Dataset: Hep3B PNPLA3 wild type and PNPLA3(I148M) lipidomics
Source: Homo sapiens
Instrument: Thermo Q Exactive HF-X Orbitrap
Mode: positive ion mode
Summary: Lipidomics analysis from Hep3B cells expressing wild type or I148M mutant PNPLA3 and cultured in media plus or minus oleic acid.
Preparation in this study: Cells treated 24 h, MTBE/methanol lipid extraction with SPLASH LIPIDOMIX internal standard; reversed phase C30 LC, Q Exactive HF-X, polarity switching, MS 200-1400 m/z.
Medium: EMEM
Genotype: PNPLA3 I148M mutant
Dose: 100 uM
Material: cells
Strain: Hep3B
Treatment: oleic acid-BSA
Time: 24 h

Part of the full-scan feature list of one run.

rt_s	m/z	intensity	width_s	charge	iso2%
1198	905.7565	4.1e6	7	1	-
1198	1652.4794	4.1e6	8	-	-
1198	1713.4921	4.1e6	4	1	-
1198	943.7164	3.9e6	5	1	-
1198	813.6929	3.5e6	8	1	-
1198	509.4562	3.2e6	4	-	-
1198	1801.5223	3.0e6	3	1	-
1198	1625.4615	2.5e6	4	-	-
1198	230.6922	1.7e6	4	-	-
1198	230.6984	1.5e6	4	-	-
1199	563.5033	6.7e6	8	1	-
1199	922.8710	4.3e6	5	-	-
1199	1689.4905	4.3e6	8	1	90
1199	1663.4761	2.9e6	9	1	69
1199	1679.4964	2.3e6	5	-	-
1199	917.7979	2.2e6	14	-	-
1199	1478.0800	1.6e6	7	-	-
1199	1746.4698	8.9e5	6	-	-
1200	839.7098	5.9e6	10	1	27
1200	901.7254	4.7e6	5	1	-
1200	551.5036	4.5e6	6	1	-
1200	962.8164	4.0e6	9	1	71
1200	890.7810	3.4e6	9	1	34
1200	985.8819	3.1e6	31	-	-
1200	537.4876	3.0e6	6	-	-
1200	1451.0589	2.3e6	7	-	-
1200	917.6992	2.2e6	4	-	-
1201	1743.5283	3.2e6	13	-	-
1201	684.6109	2.4e6	10	-	-
1201	1423.0363	2.1e6	15	-	-
1201	856.6885	1.2e6	5	-	-
1201	639.5817	9.4e5	5	-	-
1202	703.6258	6.5e6	232	-	-
1202	865.7256	5.3e6	8	1	35
1202	916.7953	2.8e6	9	-	-
1202	587.5032	1.7e6	5	-	-
1202	700.6071	1.6e6	9	-	-
1202	942.8126	1.5e6	5	-	-
1202	867.6847	1.5e6	4	-	-
1202	588.5065	1.2e6	4	-	-
1202	438.3786	1.2e6	19	-	-
1202	746.5630	9.0e5	4	-	-
1203	665.6550	3.9e6	257	-	-
1203	891.7408	2.9e6	5	1	-
1203	881.6998	2.0e6	5	-	-
1204	1769.5435	2.7e6	10	-	-
1204	759.6729	1.5e6	4	-	-
1204	556.4413	9.1e5	4	-	-
1205	971.7455	3.0e6	7	1	-
1205	723.6007	2.2e6	12	-	-
1205	945.7304	8.7e6	7	1	28
1205	916.6322	5.5e6	6	-	-
1205	966.8439	4.2e6	5	-	-
1205	1006.8413	4.0e6	7	1	38
1205	965.8287	3.4e6	8	-	-
1205	1794.5548	2.4e6	12	1	-
1205	679.5665	2.1e6	5	-	-
1205	942.3038	2.1e6	6	-	-
1205	959.4452	2.1e6	6	-	-
1205	653.5483	1.9e6	10	-	-
1205	719.6488	1.5e6	5	-	-
1205	943.2918	1.3e6	5	-	-
1205	512.4156	1.2e6	10	-	-
1206	907.7747	6.0e6	6	1	-
1206	665.5982	4.3e6	152	-	-
1206	1768.5397	3.7e6	14	-	-
1206	1836.5296	2.9e6	5	1	68
1206	1811.5133	2.5e6	4	1	-
1206	231.1959	2.4e6	5	-	-
1206	231.2025	1.9e6	7	-	-
1206	658.5099	1.7e6	20	-	-
1206	231.4531	1.5e6	5	-	-
1207	933.7890	3.4e6	6	1	-
1207	1883.5964	3.4e6	5	1	-
1207	940.8236	2.6e6	6	-	-
1207	917.6212	2.4e6	8	-	-
1207	963.9058	2.3e6	30	-	-
1207	237.7001	1.5e6	5	-	-
1207	991.8450	1.4e6	5	-	-
1207	237.7060	1.4e6	5	-	-
1208	651.5346	6.5e6	5	1	-
1208	881.7511	3.9e6	18	-	-
1208	231.4469	1.9e6	5	-	-
1208	224.6924	1.9e6	4	-	-
1210	1703.5071	4.7e6	5	1	-
1210	1736.5632	3.7e6	5	-	-
1211	904.7968	5.3e6	5	-	-
1211	869.6992	3.3e6	5	-	-
1212	1635.5234	8.4e6	5	1	-
1212	212.4395	2.0e6	9	-	-
1213	857.7589	3.9e6	15	-	-
1214	875.7084	8.2e6	5	-	-
1214	214.4552	7.9e6	9	-	-
1214	875.8683	7.3e6	9	-	-
1214	841.5839	6.3e6	9	-	-
1214	883.4184	6.2e6	5	-	-
1214	218.6920	4.6e6	10	-	-
1214	218.6984	4.6e6	9	-	-
1214	842.5738	4.1e6	7	-	-
1214	827.7098	4.1e6	9	-	-
